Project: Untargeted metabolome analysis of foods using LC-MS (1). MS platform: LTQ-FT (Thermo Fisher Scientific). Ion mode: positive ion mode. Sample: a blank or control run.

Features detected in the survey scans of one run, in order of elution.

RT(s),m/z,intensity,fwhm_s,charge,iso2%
4712,502.227,3.1e3,14,-,-
4712,198.185,3.0e3,27,-,-
4714,424.965,4.0e3,20,-,-
4714,392.287,3.9e3,13,-,-
4714,422.256,3.3e3,22,-,-
4714,920.739,2.9e3,31,-,-
4715,552.454,4.9e3,34,-,-
4715,440.267,4.5e3,62,-,-
4715,394.611,4.0e3,20,-,-
4715,460.378,3.2e3,29,-,-
4717,249.206,4.0e3,13,-,-
4717,344.269,3.6e3,29,-,-
4717,390.303,3.3e3,16,-,-
4717,325.210,3.2e3,9,-,-
4723,351.214,3.7e3,18,-,-
4725,297.242,6.7e3,17,-,-
4727,552.461,4.2e3,9,-,-
4727,392.287,3.8e3,30,-,-
4727,424.974,3.2e3,16,-,-
4729,249.206,3.7e3,14,-,-
4732,378.248,3.6e3,70,-,-
4734,424.968,3.9e3,24,-,-
4734,1104.870,2.9e3,16,-,-
4735,1381.072,4.0e3,52,-,-
4735,313.237,3.2e3,25,-,-
4737,332.279,3.2e3,30,-,-
4737,422.256,3.1e3,23,-,-
4739,297.242,4.9e3,9,-,-
4739,613.818,4.1e3,9,-,-
4739,690.539,3.7e3,26,-,-
4739,394.604,3.1e3,9,-,-
4741,249.206,4.0e3,58,-,-
4742,342.254,3.3e3,48,-,-
4744,789.202,5.5e3,34,-,-
4744,552.451,5.0e3,27,-,-
4744,424.965,4.3e3,27,-,-
4744,452.249,4.0e3,14,-,-
4744,355.229,3.6e3,12,-,-
4744,458.278,3.5e3,68,-,-
4744,460.378,3.3e3,46,-,-
4744,920.734,3.2e3,19,-,-
4744,502.228,3.0e3,59,-,-
4748,198.185,3.4e3,19,-,-
4750,552.463,3.9e3,21,-,-
4750,383.258,3.8e3,54,-,-
4751,690.565,6.5e3,16,-,-
4751,297.242,6.2e3,12,-,-
4751,613.839,6.0e3,12,-,-
4751,344.269,5.1e3,31,-,-
4751,789.214,5.0e3,16,-,-
4751,351.214,3.7e3,20,-,-
4751,1381.095,3.5e3,16,-,-
4753,552.453,4.7e3,14,-,-
4755,345.282,3.3e3,41,-,-
4757,613.847,5.7e3,18,-,-
4757,295.227,3.1e3,24,-,-
4760,613.806,4.4e3,13,-,-
4760,394.602,3.5e3,13,-,-
4760,392.287,3.3e3,18,-,-
4760,345.281,3.0e3,13,-,-
4762,378.248,3.4e3,24,-,-
4762,424.962,3.0e3,20,-,-
4764,613.823,6.6e3,25,-,-
4764,552.440,4.8e3,14,-,-
4764,424.956,3.6e3,18,-,-
4766,351.214,3.5e3,25,-,-
4767,311.221,6.7e3,7,1,-
4767,313.237,3.8e3,31,-,-
4769,332.279,4.5e3,43,-,-
4769,355.230,3.7e3,32,-,-
4769,383.259,3.5e3,39,1,-
4769,269.211,3.1e3,29,-,-
4769,357.245,2.9e3,24,-,-
4773,378.212,6.0e3,24,1,-
4773,613.816,5.9e3,8,-,-
4773,392.287,4.6e3,29,-,-
4779,613.850,4.1e3,14,-,-
4782,613.806,3.0e3,18,-,-
4784,422.257,3.4e3,45,-,-
4784,357.245,3.2e3,51,-,-
4787,271.208,4.2e3,16,1,-
4787,399.253,4.0e3,100,-,-
4787,613.871,3.2e3,16,-,-
4789,552.452,5.3e3,27,-,-
4789,424.964,4.3e3,13,-,-
4789,394.611,4.1e3,16,-,-
4791,552.457,4.1e3,14,-,-
4791,360.274,3.4e3,9,-,-
4791,378.248,3.4e3,46,-,-
4791,502.236,2.9e3,48,-,-
4793,690.536,6.1e3,7,-,-
4793,613.816,5.5e3,11,-,-
4793,413.233,5.5e3,89,1,-
4793,458.278,3.0e3,16,-,-
4795,297.242,6.6e3,14,-,-
4795,424.969,4.0e3,14,-,-
4795,394.615,3.4e3,16,-,-
4795,295.227,2.9e3,20,-,-
4796,351.214,3.4e3,13,-,-
4796,249.206,3.3e3,10,-,-
